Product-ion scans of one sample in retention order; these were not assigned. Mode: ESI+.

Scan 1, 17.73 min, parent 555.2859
425.3450:9 435.3961:14 439.0982:12 463.2263:30 495.3388:25 497.3495:31 511.4024:11 519.2872:17 537.2906:100 538.3124:36

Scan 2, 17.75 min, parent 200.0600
139.1403:14 140.1086:18 141.1415:2 158.0867:100 158.9942:5 164.1675:2 181.1834:3 182.1314:8

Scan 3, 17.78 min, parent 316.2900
117.0821:13 118.0836:9 195.0685:47 196.1197:100 260.3251:6 268.3273:5 280.3513:8 281.2665:5 298.2011:64 299.2544:23

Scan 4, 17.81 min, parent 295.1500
91.0577:13 167.1056:5 179.1306:3 191.0755:3 217.0695:100 249.2715:2 277.2484:26

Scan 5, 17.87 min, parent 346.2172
205.1666:9 207.0755:99 228.1822:9 233.1589:26 252.2358:7 290.2203:8 311.1633:100 328.2588:45 329.2484:28 331.3381:9

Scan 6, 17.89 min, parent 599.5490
140.0315:4 348.3090:5 460.4678:61 461.4001:4 486.5080:10 487.4745:100 488.4861:5

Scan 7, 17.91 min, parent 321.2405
123.1279:8 193.2432:13 195.1768:10 207.1478:9 217.1237:14 243.1776:22 247.2100:11 265.3152:11 285.2297:19 303.3260:100

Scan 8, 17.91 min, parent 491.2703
105.0336:4 305.0937:7 307.1113:3 319.1095:5 361.1570:51 363.1718:10 363.2748:6 378.2623:2 417.2192:100 473.2831:13

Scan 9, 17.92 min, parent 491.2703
363.3195:4 378.3875:2 417.2652:21 419.3641:3 431.2958:2 435.2932:19 455.4156:4 473.3260:100 474.2090:5

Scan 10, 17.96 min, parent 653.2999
541.2484:19 579.2838:11 597.3036:100 635.3549:8

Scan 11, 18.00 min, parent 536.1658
149.0451:45 167.0557:17 221.0844:8 223.0638:10 239.0951:7 281.0515:44 299.0621:100 344.9766:21 359.0291:16 415.0370:42

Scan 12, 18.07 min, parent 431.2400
193.0433:16 207.0590:28 223.0859:24 237.0811:100 309.1169:41 311.1652:50 320.9290:36 335.1685:30 353.1536:27 413.2154:99

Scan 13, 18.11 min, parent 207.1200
91.0545:83 129.0701:55 178.0778:2 179.0859:3 207.1172:100

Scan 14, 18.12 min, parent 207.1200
91.0874:38 129.0778:100 149.1758:3 151.1714:8 189.1818:16 201.2326:2 202.1074:2 203.1562:3

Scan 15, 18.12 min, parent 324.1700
205.1230:7 220.1397:7 232.1108:100 233.1336:27 245.2056:12 246.1328:20 265.1834:6 296.3008:7 305.2220:17 306.2209:79

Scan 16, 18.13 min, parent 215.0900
187.1122:1 215.0861:100

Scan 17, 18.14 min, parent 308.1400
229.1015:1 230.1045:1 292.1251:1 308.1436:100

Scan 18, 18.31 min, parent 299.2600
135.0972:19 219.1166:16 220.0387:49 221.1125:81 253.2483:18 263.2611:52 264.2956:22 271.3376:21 281.1691:100 282.2958:35

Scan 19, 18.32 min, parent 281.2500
139.1338:2 155.1118:3 169.1415:6 235.2400:19 245.2895:22 263.2647:100 264.0895:4

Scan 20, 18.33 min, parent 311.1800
105.0410:14 167.0182:10 181.1550:15 193.1611:7 205.0563:16 207.0924:61 219.1127:11 233.1100:100 255.1711:8 293.2066:15

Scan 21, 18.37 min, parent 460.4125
140.1035:10 321.3248:32 340.1984:91 341.1965:29 348.3160:100 349.2779:9 354.2259:14 404.3063:12 442.3207:44 443.3780:63

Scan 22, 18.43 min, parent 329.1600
187.0798:8 207.1295:16 209.0399:100 217.0723:7 251.0763:10 252.9751:9 268.2566:32 269.2519:9 273.0533:21 311.2173:56

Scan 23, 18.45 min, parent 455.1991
329.2250:36 335.2471:23 367.3324:12 377.2699:13 395.2196:16 397.2633:11 409.3558:10 437.3221:100 438.4223:56 446.8606:29

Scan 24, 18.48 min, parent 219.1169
91.1099:50 131.0427:16 135.0927:33 141.0924:23 145.1248:9 149.1264:44 159.1378:13 173.1575:10 191.1455:17 201.1520:100

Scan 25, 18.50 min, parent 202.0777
114.0877:7 141.0522:64 142.0836:40 158.1442:4 159.1427:18 161.0100:15 167.0689:4 184.1208:100 185.0970:25 199.1673:9

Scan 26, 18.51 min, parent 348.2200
131.0666:25 132.0457:27 133.0264:8 208.1308:4 234.1629:6 235.1639:7 311.2729:7 312.3424:8 313.2464:100 330.3079:8

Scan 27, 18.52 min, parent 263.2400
123.1164:4 132.1217:20 135.0373:4 149.1131:5 163.1574:5 175.1310:11 179.0377:5 189.2350:6 207.2449:4 245.2276:100

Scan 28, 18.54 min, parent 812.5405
207.9342:86 208.7981:4 454.3517:6 605.6266:91 627.6058:53 645.7277:4 714.7498:46 725.5835:100 794.6270:6 795.5878:12

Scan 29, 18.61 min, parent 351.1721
231.2180:9 247.0794:7 273.2429:11 293.2739:7 295.2182:9 305.2734:10 315.3196:15 319.3166:9 332.3970:7 333.2319:100

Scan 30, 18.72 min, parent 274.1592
217.2076:2 218.2502:2 239.1516:3 255.2371:2 256.2683:100 257.1526:18

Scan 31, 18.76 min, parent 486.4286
292.3519:23 347.3735:20 348.4247:12 359.2485:43 360.2721:100 374.3755:90 441.4586:50 468.3150:41 469.3571:55 486.4314:93

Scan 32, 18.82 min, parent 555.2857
414.3156:14 463.3860:22 479.4190:18 495.4193:32 497.3744:39 499.2533:16 523.4600:20 536.5942:24 537.4305:100 538.4517:40

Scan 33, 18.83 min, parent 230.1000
229.1021:19 229.1584:4 229.1933:1 229.2359:4 230.0176:1 230.0966:100 230.1351:1 230.1447:1 230.1862:1 230.2487:12

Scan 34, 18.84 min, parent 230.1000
112.0488:3 130.0137:4 186.0910:3 188.1877:8 196.2484:4 212.1304:100 213.1743:21 226.1455:14 227.1495:6 228.1662:16

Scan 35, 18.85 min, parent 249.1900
109.0877:10 118.1326:12 132.0744:47 135.0056:11 149.0611:25 151.0343:25 165.0689:21 175.0687:15 179.0483:34 231.1407:100

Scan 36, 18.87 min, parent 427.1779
129.0262:16 269.2053:79 307.1664:56 315.2540:29 323.1812:38 349.3350:42 367.1862:38 386.1462:98 409.3559:100 410.3211:20

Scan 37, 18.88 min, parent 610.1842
149.0450:15 221.0843:24 239.0950:18 281.0513:11 285.0098:27 299.0619:24 355.0702:100 400.9850:9 415.0366:11 418.9954:8

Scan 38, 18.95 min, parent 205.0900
121.1150:18 123.1453:8 135.0898:80 144.9617:17 149.1086:100 163.1347:37 177.2085:11 187.1233:32 199.0558:9 200.0742:12

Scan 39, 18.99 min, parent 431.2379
117.0406:15 207.0973:20 223.0628:24 237.0967:100 309.1533:28 311.1509:19 320.9460:15 335.1757:26 353.1702:30 413.2241:57

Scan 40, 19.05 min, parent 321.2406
151.1296:9 191.1885:8 195.2330:9 205.2462:8 209.2103:12 217.0947:22 243.1158:89 263.3222:17 285.3315:18 303.2625:100

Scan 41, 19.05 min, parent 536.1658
149.0450:55 167.0555:22 221.0843:10 223.0634:9 225.0430:8 281.0513:50 299.0619:100 344.9765:32 359.0286:13 415.0366:17

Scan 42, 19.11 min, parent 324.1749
232.0881:100 233.0547:19 306.3287:2 307.3178:4 324.1782:58

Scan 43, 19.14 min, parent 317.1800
117.0651:93 118.0907:100 119.0541:24 193.1110:8 194.1201:19 195.1245:18 239.2123:4 261.2294:5 298.2406:6 299.2431:38

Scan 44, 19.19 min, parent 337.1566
105.1024:8 215.1064:8 233.2119:8 259.1184:26 263.1307:27 277.2569:9 281.1502:18 301.2210:18 319.1895:100 320.1881:8

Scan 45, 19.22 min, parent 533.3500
194.9777:13 313.2129:12 413.2009:59 441.2807:14 459.3359:9 473.2809:14 475.1915:12 477.3739:9 515.3276:100 516.4213:11

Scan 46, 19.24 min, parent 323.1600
244.1127:43 245.1159:8 323.1633:100

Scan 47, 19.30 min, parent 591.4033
499.4510:3 531.5325:3 532.4271:4 533.4928:19 534.4199:100 548.4014:3 573.9058:4 574.5753:16 575.4402:21

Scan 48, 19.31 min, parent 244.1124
167.0784:9 173.1676:4 226.1686:100 227.1219:28 241.1812:6

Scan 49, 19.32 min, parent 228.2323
227.0693:1 227.0879:2 227.2213:1 228.0011:3 228.0799:12 228.0952:13 228.1667:1 228.1862:1 228.2325:100 228.2781:1

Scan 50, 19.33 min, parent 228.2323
166.1642:8 168.1330:15 175.2143:15 200.2332:10 211.2153:64 223.1558:18 224.2024:14 225.1544:8 226.1512:30 228.2314:100

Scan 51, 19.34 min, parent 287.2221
143.0415:21 149.1023:24 177.1385:29 183.2154:25 203.1425:20 209.0486:25 231.1773:31 245.1908:18 255.2336:19 269.1896:100

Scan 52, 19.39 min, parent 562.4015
287.2100:25 299.2924:22 475.1552:10 485.4533:15 502.4374:10 504.4594:9 506.4532:8 527.3833:10 544.4424:74 545.4138:100

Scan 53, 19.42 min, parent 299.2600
185.1785:10 197.1044:7 211.2109:7 221.1816:6 225.1831:7 239.2239:7 245.2476:15 263.2139:69 281.2027:100 282.1904:7

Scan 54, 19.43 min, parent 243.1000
183.2184:23 185.1947:10 187.1894:37 197.1783:12 201.1890:30 215.0904:18 225.1895:100 226.2416:18 238.1990:19 241.1399:48

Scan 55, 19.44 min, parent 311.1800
105.0444:8 117.0786:8 167.0479:12 181.0807:12 205.1079:10 207.1124:100 219.1093:10 233.1018:85 293.2393:35 311.1768:17

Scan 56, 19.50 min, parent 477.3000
364.1730:4 365.1831:8 419.2706:4 420.2898:31 421.2537:100 459.3088:10 460.2635:3

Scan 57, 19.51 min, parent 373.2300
193.2422:9 253.2497:43 254.1344:9 255.2647:10 269.2336:13 295.1739:17 317.2328:36 327.2134:11 355.2510:100 356.1938:12

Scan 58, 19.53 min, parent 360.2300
199.0412:14 200.0193:7 255.1562:25 256.1099:100 282.1558:10 304.1634:7 325.2090:54 342.3119:20 343.1908:21 345.2764:6

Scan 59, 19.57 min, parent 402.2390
268.2422:5 318.2226:100 342.2566:9 357.2285:8 365.4317:7 367.3128:7 370.3343:5 383.3577:17 384.3293:53 385.2325:36

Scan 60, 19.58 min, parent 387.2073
265.1608:16 267.1531:15 269.1091:19 309.1201:29 327.1569:13 329.2293:13 331.1476:78 351.3496:14 368.3585:22 369.2555:100

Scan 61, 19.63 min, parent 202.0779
141.1633:48 142.0490:32 143.0500:7 159.2023:11 159.9645:7 161.0517:10 183.1773:26 184.1889:100 185.2065:39 200.1413:8

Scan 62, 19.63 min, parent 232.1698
231.0814:2 231.1175:7 231.1745:3 231.2518:2 232.0307:1 232.0738:1 232.0895:2 232.1122:80 232.1697:100 232.1982:1

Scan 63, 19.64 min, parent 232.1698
123.1264:22 136.8461:20 172.1381:21 174.0846:20 175.2093:15 189.1848:13 191.2404:12 197.2292:12 215.2037:100 230.1842:17

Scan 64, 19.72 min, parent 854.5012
439.4706:15 520.4017:14 640.6289:15 647.6495:14 669.7815:41 767.6075:73 794.9689:15 836.7336:26 837.7367:100 838.6830:15

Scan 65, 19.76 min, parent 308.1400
229.1012:1 230.1042:1 251.0471:6 252.0504:18 308.1436:100

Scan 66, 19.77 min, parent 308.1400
224.2138:4 230.1645:7 238.2215:4 251.0248:41 252.0443:100 266.1869:4 272.2583:6 289.2676:8 290.2498:22 291.2336:12

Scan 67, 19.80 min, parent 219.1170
121.0924:18 123.1628:14 135.0814:46 141.1622:29 159.1404:18 163.1641:42 173.1694:37 178.0620:14 191.2466:41 201.1372:100

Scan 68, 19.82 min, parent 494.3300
104.1070:4 184.0839:15 357.2183:12 410.3783:4 431.3250:5 434.4011:5 459.3257:4 462.3083:5 476.3948:100 477.3637:84

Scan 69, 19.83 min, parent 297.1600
181.0792:14 183.1534:10 193.0604:9 205.0863:8 219.1067:100 233.2085:10 243.2246:5 251.2417:13 261.2244:9 279.2297:56

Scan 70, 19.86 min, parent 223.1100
105.0219:63 107.0535:5 129.1490:7 145.0791:78 151.1260:6 163.1905:5 167.1158:5 177.1132:19 205.1461:100 207.0814:8

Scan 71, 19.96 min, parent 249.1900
91.1013:20 105.0743:18 118.0995:32 123.0988:17 132.1297:100 151.1922:22 171.1052:18 179.2208:17 221.2695:24 231.1983:100

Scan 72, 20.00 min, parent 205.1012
109.1345:28 135.1139:65 141.0153:7 149.0924:100 163.1787:24 187.2220:30 198.0459:19 199.1801:27 200.9840:19 203.1577:29

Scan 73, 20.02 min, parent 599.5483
140.1398:3 348.3560:5 460.4983:64 486.5387:11 487.5105:100 488.4834:5 581.4178:3 582.4706:3

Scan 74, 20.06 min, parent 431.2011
117.0331:19 167.0275:18 237.0810:40 307.1373:23 309.1931:18 311.1507:22 335.1738:17 353.1835:25 385.2025:100 413.2278:41

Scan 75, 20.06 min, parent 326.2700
104.9790:4 183.1018:100 206.1200:4 221.2448:4 247.2397:6 249.2681:6 284.3369:17 298.3621:79 308.2789:35 309.2259:21

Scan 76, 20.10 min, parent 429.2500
309.1646:100 318.9127:71 323.1837:11 325.2099:19 341.0330:46 351.1715:12 373.1733:30 401.2211:15 411.2800:82 413.3778:21

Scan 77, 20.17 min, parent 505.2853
364.3871:16 383.2372:9 418.4087:100 445.4274:9 447.3014:10 449.3066:44 469.4787:10 477.1908:9 487.3934:94 488.3653:10

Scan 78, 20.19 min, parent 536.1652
149.0450:44 167.0556:18 184.0734:9 221.0842:8 223.0638:9 281.0514:48 299.0620:100 344.9766:18 359.0290:16 415.0370:42

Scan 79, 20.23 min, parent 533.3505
193.0895:14 293.2788:14 313.2267:17 413.2331:93 473.3408:17 475.4133:22 477.3543:25 501.3990:19 515.4075:100 516.3558:17

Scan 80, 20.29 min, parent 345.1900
205.1543:9 207.1204:28 209.1056:20 221.1252:7 223.1662:13 233.1102:18 249.1635:16 251.1491:68 267.1927:8 327.2419:100

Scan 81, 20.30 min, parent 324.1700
232.0571:100 233.0588:16 245.0367:12 246.1248:9 265.2357:9 287.2438:7 296.2703:10 305.2038:22 306.2837:39 307.2685:21

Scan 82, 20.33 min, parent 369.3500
161.0109:6 247.2191:7 249.1465:10 291.1100:52 309.2669:10 313.1243:22 327.2297:9 333.2615:6 351.2076:100 352.2248:18

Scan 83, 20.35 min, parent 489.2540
351.2368:10 367.2347:16 369.2639:14 429.2853:9 431.3877:10 433.2672:23 453.3613:16 461.3395:11 471.3342:100 472.3407:22

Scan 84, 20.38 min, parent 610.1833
149.0450:40 167.0555:17 221.0844:50 239.0950:38 281.0514:21 285.0099:100 299.0620:50 355.0702:93 400.9851:24 418.9958:19

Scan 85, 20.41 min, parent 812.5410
207.9327:79 454.2465:6 605.6238:86 627.6516:55 645.6471:9 714.6930:46 725.5776:100 726.3262:6 794.4769:7 795.7150:7

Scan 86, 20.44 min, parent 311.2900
109.0789:37 123.0716:29 137.1115:24 151.1158:100 165.1444:36 191.1788:26 205.0953:23 233.1246:73 275.2705:89 293.2845:46

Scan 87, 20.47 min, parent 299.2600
105.0779:4 197.2261:4 199.1941:9 220.0763:7 221.1490:12 225.2699:5 239.2764:5 263.2505:40 281.2516:100 282.2518:17

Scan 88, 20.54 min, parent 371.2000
197.0612:4 199.1100:6 205.1096:6 227.1853:5 249.1143:5 301.1019:10 313.2427:5 315.1141:100 325.1414:16 353.2337:20

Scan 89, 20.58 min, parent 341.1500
105.0392:6 117.0474:10 219.1928:14 221.1575:12 223.1214:5 235.1517:5 237.1444:6 281.1738:6 305.2838:5 323.2489:100

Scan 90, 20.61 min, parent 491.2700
184.0121:86 341.1530:20 353.2921:19 359.3164:17 369.2318:14 431.2757:20 435.2240:55 455.3979:15 473.3409:100 474.2689:17

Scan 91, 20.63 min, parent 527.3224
135.0467:4 191.1222:54 342.3663:3 398.1408:58 454.1383:58 467.3025:3 469.3951:4 484.3626:7 509.4673:38 510.3721:100

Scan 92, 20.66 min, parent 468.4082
365.3336:3 383.3409:13 397.3505:3 415.3714:100 450.4239:24 451.3741:61 452.0191:2

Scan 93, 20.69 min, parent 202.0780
132.0910:2 141.0115:45 142.0673:23 142.9449:3 159.2005:6 160.9800:5 176.8275:2 183.1458:6 184.1655:100 185.1163:27

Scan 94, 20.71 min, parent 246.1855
161.1790:7 162.2053:9 176.0986:11 190.2172:30 203.1559:13 204.0899:19 216.7848:6 218.0985:8 228.2912:37 229.0587:100

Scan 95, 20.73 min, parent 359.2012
281.2000:100 303.0904:7 341.3052:11

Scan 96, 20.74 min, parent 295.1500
109.1383:8 127.0379:8 167.0957:39 179.1552:18 211.0618:35 217.0934:100 239.1610:10 249.2441:9 259.2477:22 277.2252:97

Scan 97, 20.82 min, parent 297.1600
141.0468:6 167.0752:7 181.0668:13 193.0892:10 205.1093:9 219.0890:100 219.8763:4 251.2794:4 261.2475:8 279.1739:34

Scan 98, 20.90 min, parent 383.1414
271.2297:3 273.2310:2 309.2696:3 323.3275:2 327.1653:3 337.2327:5 364.3815:6 365.3240:100 366.2769:2

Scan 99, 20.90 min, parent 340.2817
91.0543:2 105.0336:4 106.0369:2 218.1050:1 219.1160:1 220.1211:2 284.2955:4 298.3108:23 312.2911:1 340.2834:100

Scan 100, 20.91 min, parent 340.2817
220.1857:11 262.2003:7 264.3293:10 281.2848:17 282.3401:33 294.3432:8 298.3168:42 312.3138:33 322.2431:100 323.2612:17

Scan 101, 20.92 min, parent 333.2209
117.0421:100 139.0589:22 207.1730:9 213.1173:84 221.1974:13 235.1780:13 255.2308:12 286.2386:14 297.2998:10 315.2435:72

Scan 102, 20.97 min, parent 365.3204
191.1421:30 201.1204:23 213.1728:42 227.1899:27 241.1866:23 253.1927:52 255.1916:48 309.2720:37 347.2898:91 365.3219:100

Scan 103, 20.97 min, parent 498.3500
104.1072:51 105.1104:19 106.1109:2 184.0735:100 185.0772:39 186.0779:33 315.2798:3 480.2337:2 480.3357:12 498.3428:25

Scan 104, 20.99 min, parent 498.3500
104.0488:7 105.0633:3 184.0418:25 185.0325:10 186.0332:5 478.4476:5 479.4217:47 480.3855:100 481.4904:4

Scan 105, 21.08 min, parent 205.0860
107.1050:11 123.1203:10 135.1326:39 149.1002:100 159.1909:11 163.1542:9 177.1890:16 187.2081:70 188.2328:9 198.1738:10

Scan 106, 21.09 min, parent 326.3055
183.1674:2 284.3288:6 291.3527:2 298.3311:100 308.2619:13 309.2778:13

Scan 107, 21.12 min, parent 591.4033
351.2355:2 441.4220:5 453.4002:2 469.3366:3 471.2866:8 531.3396:6 533.3270:100 555.4529:4 573.4116:25 574.4720:41

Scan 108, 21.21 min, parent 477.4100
283.2321:2 365.2856:2 419.2788:100 420.2767:9 421.2689:23 459.3442:7 460.3228:3

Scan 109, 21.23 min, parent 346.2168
117.1388:2 131.0372:8 207.0883:99 208.1284:9 233.1606:12 311.1936:100 312.0550:2 328.3130:13 329.2522:5

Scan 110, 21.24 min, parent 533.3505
193.1085:63 221.0620:6 313.0923:82 391.3148:12 392.2824:100 413.1932:55 473.5115:8 475.3450:8 477.3349:11 515.3914:38

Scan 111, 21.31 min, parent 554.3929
413.4343:7 496.4190:100 498.3530:7 508.4055:8 509.4353:10 511.3389:47 512.4543:8 519.4147:18 536.4363:49 537.4653:46

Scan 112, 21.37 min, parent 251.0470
105.0482:18 123.0780:10 129.0857:7 131.0835:8 145.0930:21 149.1518:9 167.1067:10 205.1465:12 209.1691:7 233.1464:100

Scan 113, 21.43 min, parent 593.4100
473.4589:4 509.4774:5 519.4232:2 533.5879:6 534.4690:15 535.4224:100 537.3336:5 575.3795:21 577.0213:24 593.4071:33

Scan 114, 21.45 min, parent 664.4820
544.4767:10 549.6502:4 552.4154:5 604.3221:7 605.7419:20 606.5681:100 608.5289:32 629.6335:4 646.5876:17 647.5255:15

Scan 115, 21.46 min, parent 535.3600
193.0520:16 207.0789:14 295.2070:49 313.1026:18 413.2686:18 415.2189:86 475.3301:100 476.2831:28 479.3484:9 517.3962:50

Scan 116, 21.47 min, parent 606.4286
184.0517:26 265.2487:80 266.1965:33 267.2368:47 322.3648:24 465.3967:29 548.3858:20 570.5414:22 588.4913:100 589.4366:44

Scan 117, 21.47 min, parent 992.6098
104.1071:81 105.1100:11 184.0734:100 185.0769:19 459.2459:8 478.3266:6 480.3351:6 496.3390:34 497.3439:46 498.3461:33

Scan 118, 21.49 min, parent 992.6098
479.6734:8 496.5641:30 497.5413:43 498.4419:28 518.4151:14 519.3531:100 600.6403:10 601.5517:18 932.7335:9 975.7454:10

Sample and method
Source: Homo sapiens
Acquired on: LTQ Orbitrap Velos
Sample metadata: extract: MPLEx chloroform/methanol, lipid phase; material: primary human airway epithelial cells; time: 36 h; treatment: mock infection; method: lipidomics, positive mode, LC-MS/MS, LTQ Orbitrap Velos
Dataset: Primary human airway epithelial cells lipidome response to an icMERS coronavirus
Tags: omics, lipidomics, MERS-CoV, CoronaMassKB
